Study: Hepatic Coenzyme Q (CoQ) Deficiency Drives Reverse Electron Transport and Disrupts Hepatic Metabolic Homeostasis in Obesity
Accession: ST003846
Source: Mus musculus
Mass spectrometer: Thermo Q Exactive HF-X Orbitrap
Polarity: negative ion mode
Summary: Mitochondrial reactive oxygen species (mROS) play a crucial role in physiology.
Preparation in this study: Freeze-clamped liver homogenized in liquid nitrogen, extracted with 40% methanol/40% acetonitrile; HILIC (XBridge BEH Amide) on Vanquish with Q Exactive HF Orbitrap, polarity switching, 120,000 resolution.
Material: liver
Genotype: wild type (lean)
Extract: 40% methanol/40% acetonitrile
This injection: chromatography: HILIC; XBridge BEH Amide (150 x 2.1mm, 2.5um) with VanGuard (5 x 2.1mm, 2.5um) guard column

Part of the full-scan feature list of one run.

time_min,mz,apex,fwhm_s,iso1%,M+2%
0.17,76.970,9.6e4,12,-,-
0.19,129.092,7.1e4,21,8,-
0.19,119.035,5.0e4,12,-,-
0.19,252.970,4.5e4,70,-,-
0.22,154.948,9.0e4,13,-,-
0.24,414.985,3.1e4,68,-,-
0.24,96.978,2.3e4,68,-,-
0.27,182.940,1.6e4,60,-,-
0.32,180.957,1.5e5,19,-,-
0.32,240.964,6.3e4,68,-,-
0.32,173.958,5.1e4,18,-,-
0.32,422.915,1.6e4,44,-,-
0.32,356.943,1.6e4,32,-,-
0.34,154.948,1.2e5,55,-,-
0.34,180.924,1.1e5,64,-,-
0.34,76.970,1.1e5,59,-,-
0.34,179.919,9.2e4,68,-,-
0.34,338.999,7.0e4,68,-,-
0.34,246.981,5.7e4,68,-,-
0.34,182.922,3.8e4,33,-,-
0.34,254.961,3.0e4,70,-,-
0.34,236.953,3.0e4,56,-,-
0.34,217.061,2.2e4,36,-,-
0.34,438.946,1.8e4,39,-,-
0.34,134.894,1.5e4,44,-,-
0.36,374.992,1.1e5,69,-,-
0.36,236.759,9.4e4,61,-,-
0.36,381.009,7.7e4,66,11,-
0.36,116.973,6.9e4,62,-,-
0.36,280.957,5.3e4,62,-,-
0.36,332.982,4.6e4,70,-,-
0.36,181.917,4.0e4,39,-,-
0.36,160.908,3.7e4,68,-,-
0.36,176.818,3.6e4,69,-,-
0.36,362.960,3.5e4,64,-,-
0.36,180.943,3.4e4,33,-,-
0.36,456.996,3.0e4,68,-,-
0.36,346.929,2.9e4,68,-,-
0.36,263.013,2.6e4,64,-,-
0.36,304.918,2.4e4,60,-,-
0.36,135.929,2.4e4,66,-,-
0.36,201.855,2.3e4,49,-,-
0.36,238.757,2.1e4,60,-,-
0.36,328.984,2.0e4,64,-,-
0.36,224.804,1.9e4,69,-,-
0.36,463.012,1.9e4,69,-,-
0.36,416.976,1.6e4,58,-,-
0.36,336.776,1.5e4,13,-,-
0.39,216.944,1.7e4,33,-,-
0.41,140.986,2.4e4,32,-,-
0.47,322.967,6.8e4,68,-,-
0.47,114.920,4.7e4,69,-,-
0.47,421.002,2.5e4,62,-,-
0.47,264.926,2.3e4,69,-,-
0.47,118.970,2.3e4,61,-,-
0.47,157.871,2.0e4,60,-,-
0.47,398.954,1.9e4,64,-,-
0.47,386.921,1.6e4,46,-,-
0.49,142.996,2.5e4,62,-,-
0.49,135.971,1.7e4,66,-,-
0.56,162.960,1.9e4,67,-,-
0.58,176.984,7.2e4,47,-,-
0.58,95.980,3.3e4,69,-,-
0.58,300.010,2.9e4,68,-,-
0.58,100.986,1.6e4,61,-,-
0.60,223.020,9.8e4,69,-,-
0.60,178.944,9.6e4,61,-,-
0.60,196.994,5.1e4,65,-,-
0.60,174.955,3.4e4,66,-,-
0.60,232.979,3.3e4,68,-,-
0.60,305.023,3.3e4,68,-,-
0.60,404.971,3.0e4,64,-,-
0.60,195.906,2.8e4,64,-,-
0.60,270.943,2.5e4,62,-,-
0.60,286.974,2.2e4,67,-,-
0.60,428.932,1.6e4,58,-,-
0.60,216.924,1.6e4,61,-,-
0.60,270.926,1.6e4,60,-,-
0.60,352.929,1.5e4,65,-,-
0.65,182.922,3.2e4,35,-,-
0.77,141.048,2.1e4,11,-,-
0.86,140.987,2.1e4,16,-,-
0.86,141.048,1.9e4,7,-,-
0.99,158.910,8.3e4,11,-,-
0.99,180.943,3.0e4,17,-,-
1.08,498.930,1.8e5,4,-,-
1.08,138.860,1.8e5,71,-,-
1.08,112.923,1.6e5,65,-,-
1.08,489.278,9.5e4,4,-,-
1.08,117.929,6.0e4,17,-,-
1.08,114.934,2.6e4,13,-,-
1.08,143.916,2.4e4,59,-,-
1.08,126.905,1.8e4,8,-,-
1.10,673.507,1.8e5,6,45,-
1.10,725.539,1.8e5,7,50,-
1.10,819.521,1.8e5,4,50,-
1.10,421.227,1.6e5,4,-,-
1.10,485.283,1.6e5,4,-,-
1.10,349.039,1.5e5,4,-,-
1.10,473.283,1.4e5,4,-,-
1.10,697.507,1.3e5,6,49,-
1.10,114.921,6.6e4,68,-,-
1.10,321.211,6.1e4,4,-,-
1.10,701.540,6.1e4,7,49,-
1.10,623.490,6.0e4,4,-,-
1.10,562.957,5.6e4,7,-,-
1.10,309.223,5.0e4,6,-,-
1.10,771.522,4.6e4,12,49,-
1.10,443.248,4.4e4,7,-,-
1.10,647.490,4.0e4,6,-,-
1.10,671.490,3.9e4,6,-,-
1.10,149.010,3.6e4,8,-,-
1.10,297.047,3.0e4,7,-,-
1.10,224.028,2.3e4,9,-,-
1.10,98.907,2.0e4,7,-,-
1.13,313.079,1.8e5,7,-,-
1.13,293.180,1.6e5,4,-,-
1.13,105.961,1.0e5,4,-,-
1.13,574.451,7.5e4,5,-,-
1.13,412.967,5.9e4,4,-,-
1.13,309.175,5.8e4,4,-,-
1.13,368.977,5.7e4,7,-,-
1.13,208.935,4.5e4,8,-,-
1.13,91.022,4.1e4,7,-,-
1.13,205.160,4.0e4,8,-,-
1.13,242.176,3.5e4,5,-,-
1.13,625.506,3.4e4,7,39,-
1.13,314.078,3.3e4,5,-,-
1.13,315.075,2.4e4,5,-,-
1.13,312.731,2.3e4,10,-,-
1.13,210.932,1.8e4,7,-,-
1.13,99.926,1.7e4,15,-,-
1.13,215.015,1.7e4,5,-,-
1.13,264.161,1.6e4,5,-,-
1.13,285.223,1.6e4,5,-,-
1.13,352.213,1.6e4,14,-,-
1.13,132.896,1.5e4,20,-,-
1.15,437.291,1.7e5,5,-,-
1.15,112.041,1.6e5,7,-,-
1.15,389.291,1.3e5,5,-,-
1.15,390.240,7.0e4,4,-,-
1.15,387.276,6.7e4,4,-,-
1.15,417.322,5.0e4,10,31,-
1.15,417.229,3.4e4,5,-,-
1.15,212.835,3.3e4,9,-,-
1.15,449.218,3.2e4,5,-,-
1.15,214.833,2.4e4,11,-,-
1.15,267.091,2.2e4,12,-,-
1.15,465.213,2.2e4,5,-,-
1.15,225.025,1.5e4,9,-,-
1.15,477.359,1.5e4,5,-,-
1.17,223.029,1.8e5,10,-,-
1.17,653.537,1.2e5,8,48,-
1.17,240.060,7.0e4,8,-,-
1.17,736.520,6.8e4,4,-,-
1.17,679.555,5.3e4,8,54,-
1.17,377.197,4.9e4,8,31,-
1.17,703.554,4.9e4,9,49,-
1.17,347.187,4.6e4,5,-,-
1.17,197.119,4.3e4,5,-,-
1.17,153.092,3.9e4,7,-,-
1.17,363.182,3.8e4,6,-,-
1.17,151.040,3.5e4,9,-,-
1.17,205.124,3.5e4,5,-,-
1.17,265.075,3.2e4,19,-,-
1.17,97.030,2.7e4,10,-,-
1.17,177.067,2.6e4,4,-,-
1.17,151.077,2.5e4,9,-,-
1.17,373.046,2.1e4,4,-,-
1.17,334.987,2.0e4,6,-,-
1.17,365.197,2.0e4,9,-,-
1.17,596.526,1.9e4,9,-,-
1.17,127.040,1.9e4,9,-,-
1.17,373.202,1.7e4,7,-,-
1.20,331.264,1.4e5,4,-,-
1.20,627.500,1.3e5,4,40,-
1.20,888.579,1.1e5,5,-,-
1.20,531.333,8.4e4,5,-,-
1.20,745.504,7.4e4,11,-,-
1.20,227.794,7.0e4,9,-,-
1.20,687.522,5.1e4,4,-,-
1.20,386.237,5.0e4,4,-,-
1.20,311.296,4.8e4,4,-,-
1.20,333.171,1.8e4,6,-,-
1.20,231.139,1.6e4,6,-,-
1.22,890.595,1.7e5,5,-,-
1.22,267.233,1.3e5,5,-,-
1.22,269.249,1.0e5,4,-,-
1.22,786.511,1.0e5,5,59,-
1.22,746.513,5.9e4,9,-,-
1.22,361.236,4.8e4,4,-,-
1.24,760.495,1.8e5,5,48,-
1.24,892.611,1.6e5,7,59,15
1.24,241.218,1.4e5,5,-,-
1.24,778.505,1.3e5,4,-,-
1.24,275.202,1.2e5,4,-,-
1.24,747.520,1.1e5,9,41,13
1.24,172.992,8.2e4,4,-,-
1.24,712.494,6.7e4,5,-,-
1.24,848.569,4.8e4,5,-,-
